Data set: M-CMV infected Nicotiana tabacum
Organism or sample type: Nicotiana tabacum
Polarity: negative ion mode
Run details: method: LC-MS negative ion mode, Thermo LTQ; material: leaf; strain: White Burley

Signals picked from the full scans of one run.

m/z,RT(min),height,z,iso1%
932.6,5.51,1.8e3,-,-
879.5,5.51,1.7e3,-,-
250.3,5.51,1.7e3,-,-
214.3,5.51,1.5e3,-,-
969.7,5.51,1.5e3,-,-
169.1,5.51,1.4e3,-,-
453.6,5.51,1.2e3,-,-
834.7,5.52,5.6e3,-,-
435.5,5.52,3.5e3,-,-
849.6,5.52,2.6e3,-,-
672.6,5.52,2.6e3,-,-
905.6,5.52,2.6e3,1,67
924.4,5.52,1.8e3,-,-
377.4,5.52,1.6e3,-,-
342.4,5.53,5.4e3,-,-
809.6,5.53,4.8e3,1,64
632.7,5.53,3.9e3,-,-
439.6,5.53,3.6e3,-,-
902.7,5.53,3.3e3,-,-
903.7,5.53,3.2e3,1,60
328.7,5.53,3.2e3,-,-
399.3,5.53,2.8e3,-,-
787.6,5.53,2.0e3,-,-
922.5,5.53,1.9e3,-,-
506.7,5.53,1.8e3,-,-
962.5,5.53,1.6e3,-,-
997.7,5.53,1.3e3,-,-
734.7,5.54,5.6e3,1,73
523.5,5.54,3.9e3,-,-
607.7,5.54,3.4e3,-,-
383.5,5.54,2.7e3,-,-
754.5,5.54,2.0e3,-,-
862.5,5.54,1.9e3,-,-
690.7,5.54,1.7e3,-,-
888.3,5.54,5.1e3,-,-
394.8,5.54,4.4e3,-,-
846.8,5.54,4.4e3,-,-
615.5,5.54,3.6e3,-,-
599.6,5.54,2.6e3,-,-
865.6,5.54,2.6e3,-,-
807.7,5.54,2.5e3,-,-
356.7,5.54,2.4e3,-,-
537.5,5.54,2.1e3,-,-
350.7,5.54,2.1e3,-,-
231.2,5.54,1.6e3,-,-
386.4,5.54,1.2e3,-,-
701.6,5.55,5.6e3,-,-
831.1,5.55,5.6e3,-,-
715.7,5.55,4.5e3,-,-
597.6,5.55,3.5e3,-,-
969.5,5.55,3.1e3,-,-
182.2,5.55,1.4e3,-,-
919.9,5.56,5.3e3,1,69
818.6,5.56,4.8e3,-,-
533.5,5.56,4.0e3,-,-
588.4,5.56,3.2e3,-,-
849.9,5.56,3.0e3,-,-
137.1,5.56,2.7e3,-,-
180.1,5.56,2.4e3,-,-
633.9,5.56,2.1e3,-,-
553.5,5.56,2.0e3,-,-
148.1,5.56,1.4e3,-,-
803.9,5.56,4.3e3,-,-
824.6,5.56,4.3e3,-,-
771.6,5.56,3.0e3,-,-
817.8,5.56,3.0e3,-,-
844.7,5.56,2.6e3,-,-
801.7,5.56,1.8e3,-,-
971.7,5.56,1.6e3,-,-
759.0,5.57,4.3e3,-,-
863.7,5.57,3.5e3,1,83
907.5,5.57,2.3e3,-,-
106.1,5.57,1.6e3,-,-
314.8,5.57,1.5e3,-,-
899.5,5.58,1.9e3,-,-
552.7,5.58,1.9e3,-,-
545.5,5.58,1.7e3,-,-
610.4,5.58,1.4e3,-,-
321.4,5.59,5.5e3,-,-
92.1,5.59,4.6e3,-,-
613.1,5.59,3.7e3,-,-
625.7,5.59,3.6e3,-,-
355.5,5.59,3.4e3,-,-
326.6,5.59,2.6e3,-,-
634.5,5.59,2.5e3,-,-
557.6,5.59,2.5e3,-,-
855.7,5.59,2.3e3,-,-
901.7,5.59,2.2e3,-,-
479.5,5.59,2.1e3,-,-
882.6,5.59,2.1e3,-,-
786.6,5.59,1.7e3,-,-
523.1,5.59,1.7e3,-,-
228.4,5.59,1.6e3,-,-
150.3,5.59,1.5e3,-,-
278.5,5.59,1.5e3,-,-
952.9,5.59,5.4e3,-,-
371.3,5.59,5.2e3,-,-
613.5,5.59,4.9e3,1,54
626.8,5.59,4.3e3,-,-
372.6,5.59,4.3e3,-,-
